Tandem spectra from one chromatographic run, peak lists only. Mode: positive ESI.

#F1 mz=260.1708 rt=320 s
++++ [50-100%]	175.063
+++ [20-50%]	147.069
++ [5-20%]	68.980; 133.052; 136.997; 146.064; 176.069; 186.054; 188.070; 189.068; 258.160
+ [0-5%]	84.962; 104.050; 132.080; 158.056; 171.029; 187.056; 202.083

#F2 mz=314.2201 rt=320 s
++++ [50-100%]	175.066; 188.074; 245.106
+++ [20-50%]	124.992; 156.083; 159.068; 167.043; 171.036; 174.058; 185.080; 187.063; 189.071; 198.097; 199.063; 203.099; 205.084; 221.109; 228.101

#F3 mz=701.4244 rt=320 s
++++ [50-100%]	409.290
+++ [20-50%]	187.060; 211.126; 315.102; 316.132; 333.114; 503.247; 555.348
++ [5-20%]	153.048; 185.008; 313.119; 317.147; 385.207; 408.287; 410.285; 531.271; 532.279; 553.331

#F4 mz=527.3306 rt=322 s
++++ [50-100%]	211.128; 357.188; 381.262
+++ [20-50%]	359.186; 382.269
++ [5-20%]	124.992; 153.119; 169.043; 187.054; 212.126; 242.953; 266.133; 299.124; 315.186; 323.146; 329.155; 377.148; 510.306

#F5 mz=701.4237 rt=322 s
++++ [50-100%]	315.105; 409.289
+++ [20-50%]	555.358
++ [5-20%]	153.064; 169.043; 171.004; 203.099; 211.127; 239.170; 245.024; 316.111; 333.119; 357.204; 409.172; 410.294; 503.248; 526.612; 531.279

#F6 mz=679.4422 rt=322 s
++++ [50-100%]	153.126; 171.138; 181.159; 199.172
+++ [20-50%]	97.068; 163.149; 275.112
++ [5-20%]	85.026; 129.059; 135.115; 154.128; 171.069; 172.145; 182.161; 200.174; 239.095; 257.100; 293.118

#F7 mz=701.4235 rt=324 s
++++ [50-100%]	315.105; 409.289
+++ [20-50%]	177.016
++ [5-20%]	111.052; 147.068; 204.993; 211.133; 257.061; 271.179; 275.119; 330.069; 346.054; 387.669; 503.249; 504.255; 531.264; 555.345; 657.629

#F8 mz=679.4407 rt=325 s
++++ [50-100%]	153.128; 171.138; 181.161; 199.168
+++ [20-50%]	135.114; 163.148; 239.091
++ [5-20%]	111.109; 121.103; 147.079; 153.057; 154.130; 164.151; 189.149; 200.177; 240.100; 293.132; 299.697

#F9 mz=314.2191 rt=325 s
++++ [50-100%]	175.064; 188.075; 209.083; 227.093; 245.100
+++ [20-50%]	104.047; 147.068; 165.007; 174.067; 176.067; 177.034; 186.059; 189.082; 212.108; 214.080; 272.199; 296.341; 312.208

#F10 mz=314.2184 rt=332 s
++++ [50-100%]	159.068; 186.059; 188.077; 227.106
+++ [20-50%]	72.085; 146.065; 175.074; 176.072; 187.077; 192.062; 204.136; 211.932; 225.036; 238.109; 245.104; 263.127; 270.917; 272.178

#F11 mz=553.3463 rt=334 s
++++ [50-100%]	211.131; 357.189; 407.273
+++ [20-50%]	408.283
++ [5-20%]	169.046; 172.148; 187.054; 212.135; 263.033; 275.108; 331.135; 358.182; 365.224; 389.125; 397.112; 409.181; 409.290; 410.316

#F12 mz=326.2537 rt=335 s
++++ [50-100%]	159.069; 172.070; 184.076; 185.085; 186.090
+++ [20-50%]	146.028; 149.014; 162.064; 193.026; 227.105; 245.102; 253.111; 271.123; 289.132; 290.141
++ [5-20%]	135.108; 234.240; 251.825

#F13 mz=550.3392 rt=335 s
++++ [50-100%]	211.131; 357.191; 407.271
+++ [20-50%]	305.128; 323.123; 408.274
++ [5-20%]	174.010; 197.147; 199.166; 206.098; 225.102; 229.136; 295.113; 331.167; 333.145; 349.155; 374.775; 424.248

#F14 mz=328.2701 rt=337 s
++++ [50-100%]	326.250
+++ [20-50%]	159.071; 184.079
++ [5-20%]	134.021; 168.089; 171.029; 172.078; 173.078; 185.081; 186.089; 187.095; 197.049; 203.034; 203.059; 209.083; 221.035; 227.086; 293.103

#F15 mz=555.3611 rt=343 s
++++ [50-100%]	357.189; 409.287
+++ [20-50%]	237.146; 302.097; 385.223; 395.210; 407.271; 411.199; 412.204; 537.349; 553.331
++ [5-20%]	195.112; 283.310; 354.320; 359.171; 370.175; 410.187; 439.240

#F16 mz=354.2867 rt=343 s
++++ [50-100%]	172.076; 186.093
+++ [20-50%]	159.071; 160.066; 184.064; 200.130; 224.061; 239.133; 247.144; 282.184; 289.111; 352.266
++ [5-20%]	185.077; 201.105; 212.098; 228.144; 240.149; 269.189

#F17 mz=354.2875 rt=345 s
++++ [50-100%]	159.067; 172.077; 173.086; 352.271
+++ [20-50%]	184.081; 186.093; 198.084; 213.065; 214.127; 272.125; 311.744; 315.152; 340.056

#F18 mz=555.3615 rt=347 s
++++ [50-100%]	211.133; 357.188; 409.291
+++ [20-50%]	239.159; 385.217; 410.297
++ [5-20%]	169.048; 187.060; 202.010; 202.101; 229.136; 249.122; 264.120; 273.219; 305.173; 331.263; 358.197; 386.239

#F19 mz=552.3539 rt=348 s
++++ [50-100%]	357.189; 409.290
+++ [20-50%]	211.130; 239.159; 385.220
++ [5-20%]	129.062; 153.001; 158.995; 163.148; 169.043; 171.140; 187.054; 198.115; 199.165; 225.112; 227.096; 315.146; 550.620

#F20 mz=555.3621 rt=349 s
++++ [50-100%]	211.131; 357.190; 409.292
+++ [20-50%]	239.163; 385.227; 410.298
++ [5-20%]	158.999; 160.074; 165.097; 183.062; 185.017; 212.136; 224.863; 301.101; 313.085; 358.195; 359.189; 411.205

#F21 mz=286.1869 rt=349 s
++++ [50-100%]	175.063; 186.055
+++ [20-50%]	188.073; 214.080
++ [5-20%]	93.054; 132.044; 133.056; 146.067; 147.067; 158.056; 174.053; 176.064; 185.077; 189.067; 200.070; 201.069; 202.090; 216.090

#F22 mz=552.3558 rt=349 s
++++ [50-100%]	239.162; 357.188; 409.294
+++ [20-50%]	158.995; 211.132; 385.219
++ [5-20%]	110.978; 135.123; 139.116; 154.130; 181.144; 203.026; 278.151; 284.265; 299.124; 363.655; 391.292; 437.879

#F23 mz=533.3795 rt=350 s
++++ [50-100%]	153.128; 163.148; 181.162
+++ [20-50%]	171.138; 199.172
++ [5-20%]	81.068; 83.087; 97.070; 101.065; 125.102; 133.108; 135.119; 143.106; 155.074; 172.148; 182.172; 273.135; 290.946

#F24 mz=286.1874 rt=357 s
++++ [50-100%]	175.065; 186.056
++ [5-20%]	146.058; 147.068; 156.083; 157.984; 159.075; 174.052; 184.075; 187.060; 188.068; 190.079; 197.086; 202.077; 213.121; 231.129; 270.204; 284.330

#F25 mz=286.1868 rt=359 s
++++ [50-100%]	175.064; 186.058; 286.183
++ [5-20%]	146.061; 176.068; 187.060; 188.069
+ [0-5%]	69.071; 91.048; 116.973; 118.065; 119.071; 129.044; 147.076; 159.108; 160.047; 170.064; 184.078

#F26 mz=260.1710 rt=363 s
++++ [50-100%]	175.065
+++ [20-50%]	146.063
++ [5-20%]	147.067; 159.084; 162.057; 174.069; 176.072; 186.063; 187.078; 188.072; 202.102; 258.147
+ [0-5%]	145.081; 173.087; 189.080; 195.113; 203.082; 248.138

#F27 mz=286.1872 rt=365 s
++++ [50-100%]	175.065; 186.057
+++ [20-50%]	147.065; 174.053; 188.071; 200.077
++ [5-20%]	116.051; 118.072; 146.062; 184.082; 187.061; 189.080; 192.063; 202.086; 203.091; 214.085; 242.160; 257.063

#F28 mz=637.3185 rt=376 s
++++ [50-100%]	337.022; 581.240
+++ [20-50%]	393.086; 525.179; 582.246
++ [5-20%]	91.054; 133.100; 147.123; 148.125; 157.064; 164.017; 239.046; 338.038; 378.053; 394.088; 469.117; 526.183; 583.237

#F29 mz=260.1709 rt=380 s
++++ [50-100%]	175.062
+++ [20-50%]	148.074; 176.069
++ [5-20%]	130.059; 137.079; 146.061; 147.066; 158.052; 159.060; 188.076; 258.151

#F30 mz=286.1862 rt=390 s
++++ [50-100%]	175.064; 186.054; 188.073
++ [5-20%]	104.047; 121.104; 146.065; 147.070; 159.081; 170.064; 172.082; 174.056; 177.042; 198.090; 202.088; 214.072; 228.119; 258.188; 284.335

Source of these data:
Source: Pseudomonas aeruginosa
Mass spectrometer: microTOF LC
This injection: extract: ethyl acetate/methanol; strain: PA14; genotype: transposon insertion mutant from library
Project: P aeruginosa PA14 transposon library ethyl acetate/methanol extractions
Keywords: proteomics
Repository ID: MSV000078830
